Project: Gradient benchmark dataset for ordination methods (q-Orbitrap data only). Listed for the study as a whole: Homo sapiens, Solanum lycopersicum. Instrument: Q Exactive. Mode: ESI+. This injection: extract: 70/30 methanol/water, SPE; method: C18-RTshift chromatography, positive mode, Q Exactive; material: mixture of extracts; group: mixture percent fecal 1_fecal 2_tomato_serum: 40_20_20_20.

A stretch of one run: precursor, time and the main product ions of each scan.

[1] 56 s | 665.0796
strong (>30%): 374.9799 392.9897 519.0220
medium (5-30%): 234.9903 388.9592 391.9817 416.9895 440.9909 443.0038 452.9906

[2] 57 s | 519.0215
strong (>30%): 374.9800 392.9909 519.0222
medium (5-30%): 270.7346 375.9835 388.9583 416.9885 440.9868 443.0056 452.9886

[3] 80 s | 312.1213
strong (>30%): 145.0285 177.0547 221.1076 264.1497 312.1170
medium (5-30%): 117.0338 195.0914
weak (<5%): 70.0654 149.0594

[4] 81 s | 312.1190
strong (>30%): 145.0285 177.0548 221.1076 264.1499 312.1172
medium (5-30%): 70.0655 117.0336 195.0916
weak (<5%): 149.0600

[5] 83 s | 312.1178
strong (>30%): 145.0285 177.0548 221.1077 264.1497 312.1175
medium (5-30%): 70.0654 117.0336 195.0918 198.0374
weak (<5%): 247.1234

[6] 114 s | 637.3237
strong (>30%): 343.1656 344.1735 637.3258
medium (5-30%): 164.0698 271.1445 285.1594 329.1492 469.2549
weak (<5%): 270.1371 622.2515

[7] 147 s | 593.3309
strong (>30%): 285.1597 299.1754 300.1831 593.3330
medium (5-30%): 225.1383 241.1699 425.2669 468.2492

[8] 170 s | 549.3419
strong (>30%): 299.1755 300.1832 549.3388
medium (5-30%): 227.1538 241.1696 271.1437 285.1609 424.2585 425.2670

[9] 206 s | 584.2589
strong (>30%): 297.1235 298.1267 584.2582
medium (5-30%): 209.1075 210.1117 237.1030 238.1091 269.1293 270.1318 299.1383

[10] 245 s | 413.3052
strong (>30%): 105.0699 269.1903 395.2946 413.3098
medium (5-30%): 81.0701 143.0856 157.1012 159.1170 197.1324 251.1797

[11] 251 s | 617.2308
strong (>30%): 317.1788 617.2306
medium (5-30%): 84.9599 98.9755 143.0021 161.0121 201.0066 264.9702 282.9791 300.9879

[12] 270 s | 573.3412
strong (>30%): 202.0838 315.1680 327.1680 573.3412
medium (5-30%): 146.0575 148.0733 184.0738 281.1635 313.2734

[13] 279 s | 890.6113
strong (>30%): 299.2579 422.2658 440.2784
medium (5-30%): 268.2645
weak (<5%): 71.0858 85.1013 403.6760 420.3566 678.4635 679.2924

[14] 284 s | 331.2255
strong (>30%): 215.1068 267.1744 285.1850
medium (5-30%): 173.0598 191.1068 197.0962 225.1274 229.1225 243.1381 303.1956

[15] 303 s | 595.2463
strong (>30%): 282.9794 595.2454
medium (5-30%): 98.9753 143.0016 161.0121 201.0070 264.9687 300.9903 313.2051 331.2161

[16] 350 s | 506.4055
strong (>30%): 104.1070 506.4052
medium (5-30%): 73.0287 132.1020

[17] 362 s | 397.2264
strong (>30%): 293.1788
medium (5-30%): 98.9754 115.0067 116.9859 295.1947 311.1893 318.2502 351.2207 369.2317 397.2279

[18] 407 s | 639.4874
strong (>30%): 321.2101 339.2209 357.2315
medium (5-30%): 375.2422 639.4878

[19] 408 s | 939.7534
strong (>30%): 321.2100 339.2209 357.2315 639.4876
weak (<5%): 375.2425

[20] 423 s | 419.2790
strong (>30%): 167.0703 401.2686 419.2760
medium (5-30%): 81.0701 93.0700 95.0856 109.1011 151.0755 189.0912 383.2579

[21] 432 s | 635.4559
strong (>30%): 337.2049 355.2158 635.4561
medium (5-30%): 373.2263

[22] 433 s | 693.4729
strong (>30%): 353.1773 371.1882 395.2245
medium (5-30%): 90.9476 351.1615 354.1814 369.1719 372.1910 377.2137 693.4760

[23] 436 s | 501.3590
strong (>30%): 501.3534
medium (5-30%): 79.0545 81.0701 93.0700 95.0854 107.0856 121.1013 163.0393
weak (<5%): 91.0542 149.1324

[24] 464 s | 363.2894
strong (>30%): 79.0545 81.0700 93.0698 95.0856 107.0857 121.1010 133.1012 135.1167 136.0396 363.2870

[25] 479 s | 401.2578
strong (>30%): 297.2101 315.2211 401.2597
medium (5-30%): 98.9754 115.0068 116.9859 133.0172 134.9961 299.2259 355.2521

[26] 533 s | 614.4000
strong (>30%): 334.1593
medium (5-30%): 72.9375 90.9477 151.9768 165.9714 183.9823 275.0725 277.0890 278.0964 332.1453

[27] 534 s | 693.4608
strong (>30%): 189.0057 337.1674
medium (5-30%): 143.0003 157.0153 170.9949 174.9901 185.0107 203.0214 225.0421 239.0586

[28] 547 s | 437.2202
strong (>30%): 131.0001 140.9845 143.0004 153.0210 155.0001 157.0160 169.0157 185.0108 190.9852 199.0265

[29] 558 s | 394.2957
strong (>30%): 81.0701 93.0700 95.0856 109.1012 119.0855 121.1013 123.1169 133.1012 317.2479 335.2585

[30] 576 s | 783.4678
strong (>30%): 184.0734
medium (5-30%): 86.0966 124.9999 185.0771 403.2816 783.4631

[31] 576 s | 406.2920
strong (>30%): 266.1723 406.2920
medium (5-30%): 81.0702 153.0418 248.1616
weak (<5%): 232.1126 256.8241 338.6831 346.9874

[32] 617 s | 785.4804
strong (>30%): 184.0733
medium (5-30%): 86.0965 124.9998 185.0767 785.4760
weak (<5%): 81.0700 186.0778

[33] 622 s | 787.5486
strong (>30%): 184.0735 395.2553 787.5483
medium (5-30%): 86.0966 185.0762 186.0772
weak (<5%): 99.1250 225.1714 379.1722 443.2445

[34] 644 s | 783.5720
strong (>30%): 184.0735
medium (5-30%): 86.0965 124.9998 185.0771

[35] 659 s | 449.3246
strong (>30%): 430.3715 449.3235
medium (5-30%): 164.0829 165.0909 166.0948 167.0969 431.3724
weak (<5%): 81.0702 205.1233 206.1259

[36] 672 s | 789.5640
strong (>30%): 184.0736 789.5645
medium (5-30%): 86.0967 397.2707 415.2811
weak (<5%): 124.9998 140.0683 185.0775 213.1028 545.5681

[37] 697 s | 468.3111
strong (>30%): 450.3005 468.3077
medium (5-30%): 81.0701 95.0857 109.1010
weak (<5%): 107.0499 122.9440 380.9033

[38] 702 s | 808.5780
strong (>30%): 184.0734
medium (5-30%): 86.0965 124.9998 238.2530 256.2640 313.2740 336.2303 630.4844 648.5021

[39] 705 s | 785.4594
strong (>30%): 184.0734
medium (5-30%): 86.0966 124.9999 185.0771

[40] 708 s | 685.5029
strong (>30%): 685.5035
medium (5-30%): 81.0701 85.1014 89.0598 95.0856 107.0857 109.1013 121.1008 133.0857 573.4890

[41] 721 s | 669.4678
strong (>30%): 669.4724
medium (5-30%): 81.0701 195.7793 333.2044 469.2970 522.8864 657.6722

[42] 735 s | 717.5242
strong (>30%): 717.5275
medium (5-30%): 71.0857 89.0597 121.0646 133.0862 180.9547 339.2514 401.2674 417.2617 435.2693

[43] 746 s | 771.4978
strong (>30%): 771.5002
medium (5-30%): 81.0701 85.0286 91.0397 93.0698 95.0854 97.0287 101.0238 184.0732 206.2027

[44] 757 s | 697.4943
strong (>30%): 401.2667 417.2620
medium (5-30%): 315.2287 319.2267 509.7126

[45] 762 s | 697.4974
strong (>30%): 417.2610 697.5064
medium (5-30%): 295.7071 315.2297 688.9680
weak (<5%): 81.0698 95.0104 100.1298

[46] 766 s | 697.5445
strong (>30%): 273.2197 323.2543 397.2708 417.2613
medium (5-30%): 87.0183 263.1183 544.0743

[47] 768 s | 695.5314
strong (>30%): 321.2404
medium (5-30%): 165.1159 313.2144 317.2093 397.2722 401.2655 415.2455 490.9198 628.5565 662.3556

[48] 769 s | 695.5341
strong (>30%): 313.2124 317.2106 321.2402 415.2455
medium (5-30%): 172.1047 257.0399 302.2260 401.2656

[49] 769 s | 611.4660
strong (>30%): 223.0641 225.0436 299.0618 355.0704 611.4651
medium (5-30%): 91.0574 227.0211 281.0526 285.0103 297.0818

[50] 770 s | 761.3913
strong (>30%): 184.0734
medium (5-30%): 86.0966 124.9998 185.0766 761.3875

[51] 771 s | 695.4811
strong (>30%): 415.2433 695.4823
medium (5-30%): 242.1630 313.2144 317.2086 321.2401 401.2669 579.0463 635.3520
weak (<5%): 134.9694

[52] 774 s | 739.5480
strong (>30%): 739.5485
medium (5-30%): 86.9153 147.0994 233.0741 316.1393 352.2013 445.2938 461.2880 725.3727
weak (<5%): 87.1024

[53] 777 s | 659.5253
strong (>30%): 359.2561 659.5212
medium (5-30%): 323.2549
weak (<5%): 81.0702 270.9958 320.0495 322.9395 422.3977

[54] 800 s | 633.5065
strong (>30%): 633.5057
medium (5-30%): 264.2688 353.2682
weak (<5%): 81.0699 91.9014 111.8827 130.8925 138.0645 247.2602

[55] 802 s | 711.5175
strong (>30%): 711.5154
medium (5-30%): 90.9675 95.0854 316.1761 386.9879 435.2706 599.5005 612.9044 651.4957 690.8591

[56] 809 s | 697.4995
strong (>30%): 697.5013
medium (5-30%): 81.0337 95.0490 95.0855 121.1013 301.2539 327.0782 415.2464 417.2612 624.3906

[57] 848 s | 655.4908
strong (>30%): 375.2508 655.4907
medium (5-30%): 125.0207 401.2667
weak (<5%): 231.0453 236.9095 277.9621 445.6872

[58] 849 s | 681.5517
strong (>30%): 401.2661 403.2820
medium (5-30%): 141.8938 147.9745 244.2298 305.6790 359.1038 372.7451 516.6040 621.4905

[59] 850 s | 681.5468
strong (>30%): 401.2667 403.2822
medium (5-30%): 401.3171 621.4842

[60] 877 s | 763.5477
strong (>30%): 763.5481
medium (5-30%): 81.0337 95.0490 401.2657 403.2824 719.2059
weak (<5%): 111.1046 467.0065 586.7421 633.3225

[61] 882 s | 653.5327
strong (>30%): 653.5322
medium (5-30%): 95.0493 104.0003 119.0864 275.2357 277.2534 278.2564 337.2996 337.3386 510.4781

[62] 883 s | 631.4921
strong (>30%): 631.4913
medium (5-30%): 375.2507 377.2673
weak (<5%): 91.9023 118.9206 125.0211 262.7126 419.8055 477.2908

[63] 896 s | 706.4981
strong (>30%): 327.0786 383.1412 439.2032 495.2660 551.3303 607.3909 663.4525
medium (5-30%): 127.0052 165.8018 301.2544

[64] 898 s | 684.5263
strong (>30%): 401.2685 684.5256
medium (5-30%): 91.9021 113.0582 125.0208 139.0467 164.0719 263.7620 402.2698
weak (<5%): 114.9774

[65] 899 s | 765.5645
strong (>30%): 765.5639
medium (5-30%): 101.0709 102.1274 179.9124 237.0643 283.0098 403.2812 544.7684
weak (<5%): 177.8781

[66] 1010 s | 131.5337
strong (>30%): 88.0043 115.9640
medium (5-30%): 73.0287 97.0095 116.9720
weak (<5%): 78.9990

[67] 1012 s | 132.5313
strong (>30%): 89.0020 98.0073
medium (5-30%): 88.0044 90.9032 97.0096 115.9641 117.9595 118.9675
weak (<5%): 72.9374

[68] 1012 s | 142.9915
strong (>30%): 79.0181
medium (5-30%): 70.0129 88.0233 118.9674

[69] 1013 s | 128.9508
strong (>30%): 85.0070 86.0065 111.9684
medium (5-30%): 77.0013 95.0117
